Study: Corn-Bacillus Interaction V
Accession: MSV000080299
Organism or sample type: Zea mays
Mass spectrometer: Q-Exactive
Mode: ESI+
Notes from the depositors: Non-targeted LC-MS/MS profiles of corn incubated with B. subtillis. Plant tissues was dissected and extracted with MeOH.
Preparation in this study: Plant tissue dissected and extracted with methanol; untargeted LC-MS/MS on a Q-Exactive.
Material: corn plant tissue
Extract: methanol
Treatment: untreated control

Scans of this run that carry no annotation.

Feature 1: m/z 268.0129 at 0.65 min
(116.9663,20) (130.9819,46) (147.0442,16) (155.0016,40) (158.9967,11) (168.9808,10) (173.0122,82) (175.0284,16) (182.9968,15) (186.9943,48) (191.0256,13) (196.9924,15) (201.0069,37) (204.1019,15) (205.0020,31) (205.1087,18) (219.0178,66) (237.0285,20) (244.9967,80) (250.9665,11) (263.0073,100) (264.0103,10)

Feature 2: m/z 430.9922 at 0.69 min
(90.9477,34) (104.9634,65) (122.9737,27) (132.9583,27) (170.9741,48) (172.9901,58) (173.0146,20) (178.0501,45) (184.9561,18) (187.0079,19) (188.9850,28) (198.9693,23) (201.0069,34) (216.9798,82) (219.0210,57) (237.0321,21) (239.0038,18) (244.9965,65) (252.0499,24) (263.0072,100) (266.9955,26) (310.9894,20)

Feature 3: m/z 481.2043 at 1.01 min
(140.0685,23) (185.0450,3) (259.1233,5) (260.1252,3) (261.7413,3) (277.1292,61) (278.1360,14) (302.1239,26) (303.1289,5) (319.1517,100) (320.1599,19) (405.7684,3) (481.2047,29)

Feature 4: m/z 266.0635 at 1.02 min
(136.0757,7) (147.0442,48) (148.0493,5) (166.0884,3) (204.0752,4) (204.1021,100) (205.1054,16) (266.0640,14)

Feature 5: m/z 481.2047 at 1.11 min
(140.0705,6) (259.1232,6) (277.1291,53) (278.1371,10) (302.1246,29) (303.1317,7) (319.1514,100) (320.1538,22) (481.2028,25)

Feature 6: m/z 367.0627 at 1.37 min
(86.0970,5) (90.9772,12) (157.9796,5) (185.0421,100) (185.1193,6) (186.0473,9) (188.0729,6) (207.0645,18) (212.0539,6) (232.9307,7) (259.0265,6)

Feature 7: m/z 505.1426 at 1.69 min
(89.0603,4) (140.0699,4) (160.0390,43) (175.0427,3) (192.0641,4) (211.0992,3) (248.0549,5) (282.0765,5) (297.0888,4) (312.0894,4) (329.1120,5) (340.0793,24) (341.0862,4) (367.0953,15) (385.1014,31) (386.1088,4) (417.1264,100) (418.1366,20) (437.0967,4) (455.1057,34) (473.1240,5) (505.1421,33)

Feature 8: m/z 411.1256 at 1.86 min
(158.9982,16) (203.0555,30) (228.2132,17) (249.0813,21) (249.1116,31) (251.0934,100) (295.1696,23) (367.2029,35)

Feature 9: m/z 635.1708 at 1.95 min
(147.0824,8) (178.0512,4) (248.0528,25) (264.0790,9) (380.0950,15) (409.1838,28) (410.1058,100) (410.1940,9) (411.1095,19)

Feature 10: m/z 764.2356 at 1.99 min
(85.0285,6) (110.0600,4) (138.0549,5) (166.0499,91) (167.0534,7) (194.0447,100) (195.0483,10) (212.0553,62) (213.0587,6) (294.0280,3)

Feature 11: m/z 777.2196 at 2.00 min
(110.0600,4) (123.0440,4) (137.0471,5) (138.0551,4) (153.0544,6) (166.0499,86) (167.0534,8) (181.0368,12) (194.0447,100) (195.0483,11) (196.0604,59) (197.0637,6) (212.0553,38) (213.0586,4) (224.0554,92) (225.0592,12) (242.0657,20)

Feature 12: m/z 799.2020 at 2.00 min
(169.0471,3) (185.0420,86) (186.0455,6) (191.0551,14) (203.0525,18) (209.9847,4) (218.0423,3) (231.0475,50) (232.0509,4) (246.0371,3) (266.9823,3) (396.0900,15) (426.1006,100) (427.1038,21)

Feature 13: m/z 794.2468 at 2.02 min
(85.0285,4) (137.0471,3) (153.0544,4) (166.0499,19) (181.0368,10) (194.0447,19) (196.0603,60) (197.0637,6) (212.0552,12) (224.0554,100) (225.0591,12) (242.0658,54) (243.0689,7)

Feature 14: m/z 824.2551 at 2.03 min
(153.0545,4) (181.0369,10) (196.0604,59) (197.0640,6) (224.0555,100) (225.0594,13) (242.0659,53) (243.0690,7)

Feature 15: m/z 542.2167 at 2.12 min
(97.0291,6) (135.0440,32) (149.0595,15) (161.0616,7) (167.0704,47) (181.0860,44) (182.0917,6) (193.0883,5) (211.0966,100) (212.0998,14) (279.0891,3)

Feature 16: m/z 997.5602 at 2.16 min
(98.0964,5) (155.1180,8) (229.2021,6) (251.0702,6) (265.0857,17) (266.0890,3) (450.2380,4) (464.2546,6) (493.2809,100) (494.2842,33) (495.2887,4) (505.2808,9) (506.2860,3)

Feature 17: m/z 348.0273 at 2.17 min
(95.0500,8) (151.9794,20) (159.1036,7) (164.0364,7) (181.9900,47) (200.0036,6) (209.9849,100) (210.9876,13) (212.0013,21) (212.9846,17) (221.9852,23) (225.9798,9) (230.9950,9) (237.9796,28) (239.9956,46) (243.9788,8) (255.9902,50) (265.9744,34) (283.9852,11) (285.9867,8) (307.0009,21) (325.0112,14)

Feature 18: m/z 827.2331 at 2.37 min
(95.0104,12) (96.0182,13) (97.0261,13) (113.0209,15) (125.0210,12) (127.0366,10) (128.0445,12) (141.0522,14) (157.0473,17) (158.0552,8) (169.0471,25) (185.0421,33) (186.0496,12) (230.0423,13) (231.0475,29) (246.0372,28) (266.9822,9) (379.0874,38) (380.0916,9) (409.0980,100) (410.1030,31) (440.1165,27)

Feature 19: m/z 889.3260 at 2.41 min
(232.0705,23) (233.0769,9) (262.1049,6) (292.1153,10) (502.2049,100) (503.2084,34) (504.2198,4)

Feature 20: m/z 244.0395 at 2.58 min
(86.0973,12) (98.9757,3) (105.0344,4) (121.1026,7) (169.0876,3) (179.9993,22) (197.0150,8) (198.0075,100) (199.0132,11) (216.0186,16) (221.0267,8)

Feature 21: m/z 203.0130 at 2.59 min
(84.9605,8) (118.0243,7) (127.0286,15) (139.9823,29) (141.0259,55) (147.0459,5) (150.0313,100) (159.0386,7) (162.0097,8) (190.0526,7) (198.0097,6)

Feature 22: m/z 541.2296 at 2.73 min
(85.0291,4) (87.0450,5) (130.0879,16) (135.0455,4) (140.0697,14) (151.0407,4) (168.0682,4) (180.8370,4) (185.8189,4) (189.1196,3) (202.1102,4) (215.1285,7) (249.9455,5) (287.1510,27) (347.9197,3) (447.3496,5) (541.2252,100)

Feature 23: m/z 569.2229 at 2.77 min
(81.0339,1) (86.0971,1) (109.0296,5) (127.0402,1) (137.0608,2) (140.0694,2) (149.0249,2) (149.0614,5) (151.0411,5) (153.0560,3) (155.0686,1) (161.0620,1) (177.0571,9) (178.0608,1) (181.0522,1) (215.1254,9) (285.0785,1) (287.1457,25) (288.1501,3) (293.0716,1) (431.1870,7) (569.2204,100)

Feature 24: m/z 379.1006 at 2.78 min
(85.0291,4) (95.0861,5) (109.0292,3) (120.0821,3) (127.0399,4) (136.0628,4) (151.0402,3) (165.1292,5) (181.1244,3) (183.1396,6) (219.1007,3) (246.1662,3) (305.3423,3) (379.1001,100)

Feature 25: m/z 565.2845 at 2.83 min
(331.2088,43) (332.2119,8) (403.0587,3) (403.2304,100) (404.2341,24) (405.2391,3) (565.2838,25)

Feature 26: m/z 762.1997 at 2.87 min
(357.0590,4) (385.0569,8) (403.0115,4) (403.0594,100) (404.0643,21) (405.0612,5) (421.0706,48) (422.0813,10)

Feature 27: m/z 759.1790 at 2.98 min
(97.0284,22) (121.0285,7) (184.0733,18) (315.0549,4) (316.0612,3) (331.0434,5) (331.0811,100) (332.0851,19) (507.1175,6)

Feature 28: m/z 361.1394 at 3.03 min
(167.0718,4) (214.0502,25) (232.9315,5) (241.1006,15) (242.1054,6) (250.9389,3) (269.0916,17) (270.1026,9) (273.1268,10) (274.1113,12) (288.0862,15) (301.0858,4) (301.1176,100) (302.1205,20) (303.1281,3) (329.1141,4)

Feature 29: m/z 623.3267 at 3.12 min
(121.0296,5) (389.2507,59) (390.2539,13) (461.2720,100) (462.2759,28) (551.3036,15) (552.3168,6) (623.3255,60)

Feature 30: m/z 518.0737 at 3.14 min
(89.0602,4) (133.0869,6) (147.0440,55) (173.9846,5) (185.0015,7) (194.0474,6) (198.9790,3) (291.0897,3) (295.0393,5) (366.0372,100) (367.0415,23)
